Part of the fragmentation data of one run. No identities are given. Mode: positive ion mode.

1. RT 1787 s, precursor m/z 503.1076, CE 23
102.950;23, 228.966;41, 281.051;29, 299.062;100, 319.763;30, 331.884;23, 405.702;24, 415.038;61

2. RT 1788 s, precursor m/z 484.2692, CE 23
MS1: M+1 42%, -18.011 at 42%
52.091;23, 62.321;22, 305.561;21, 475.173;22, 484.275;100

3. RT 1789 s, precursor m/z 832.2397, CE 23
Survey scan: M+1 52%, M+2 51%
168.123;10, 211.032;11, 221.084;12, 225.810;10, 239.095;12, 281.051;14, 298.016;10, 299.061;53, 355.070;100, 359.030;10, 386.053;10, 415.038;25, 429.089;17, 544.971;10

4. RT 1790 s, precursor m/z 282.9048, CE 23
54.981;100, 107.053;84, 168.007;95

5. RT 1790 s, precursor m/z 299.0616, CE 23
159.077;48, 225.127;100, 228.972;70, 236.247;52

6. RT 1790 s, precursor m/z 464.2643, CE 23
94.395;13, 150.255;17, 198.265;17, 202.078;100, 204.934;15, 297.917;15

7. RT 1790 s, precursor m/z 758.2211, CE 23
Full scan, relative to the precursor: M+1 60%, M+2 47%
149.045;11, 202.078;23, 221.084;16, 239.095;14, 281.051;44, 299.061;100, 299.082;9, 341.018;14, 355.071;51, 359.028;31, 415.036;40, 429.088;56, 503.107;58, 758.219;11

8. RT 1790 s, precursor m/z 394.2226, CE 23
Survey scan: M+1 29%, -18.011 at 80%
56.965;14, 64.894;16, 88.978;24, 104.096;15, 202.078;100, 228.957;35, 228.972;67

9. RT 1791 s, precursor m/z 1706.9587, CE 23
174.697;21, 202.078;100, 203.081;25, 221.469;21, 270.748;21, 396.771;23, 440.017;21, 780.158;21, 1087.699;24, 1509.199;26

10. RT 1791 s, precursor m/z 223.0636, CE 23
60.928;15, 89.078;14, 202.078;86, 207.031;19, 223.064;100

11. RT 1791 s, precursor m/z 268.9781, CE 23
98.985;23, 113.026;24, 202.078;100, 228.969;33

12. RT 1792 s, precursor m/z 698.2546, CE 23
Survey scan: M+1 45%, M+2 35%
84.935;19, 104.071;18, 202.078;100, 228.959;22, 264.280;19, 295.103;30, 501.309;20

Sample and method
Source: Homo sapiens
Instrument: Thermo Orbitrap Exploris 240
Study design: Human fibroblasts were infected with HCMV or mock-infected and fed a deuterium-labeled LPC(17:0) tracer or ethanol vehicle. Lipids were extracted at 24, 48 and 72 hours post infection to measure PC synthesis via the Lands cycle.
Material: cultured fibroblast cells
Time: 24 hours post infection
Treatment: HCMV infection (TB40/E-GFP)
Strain: HFF-hTERT fibroblasts
Data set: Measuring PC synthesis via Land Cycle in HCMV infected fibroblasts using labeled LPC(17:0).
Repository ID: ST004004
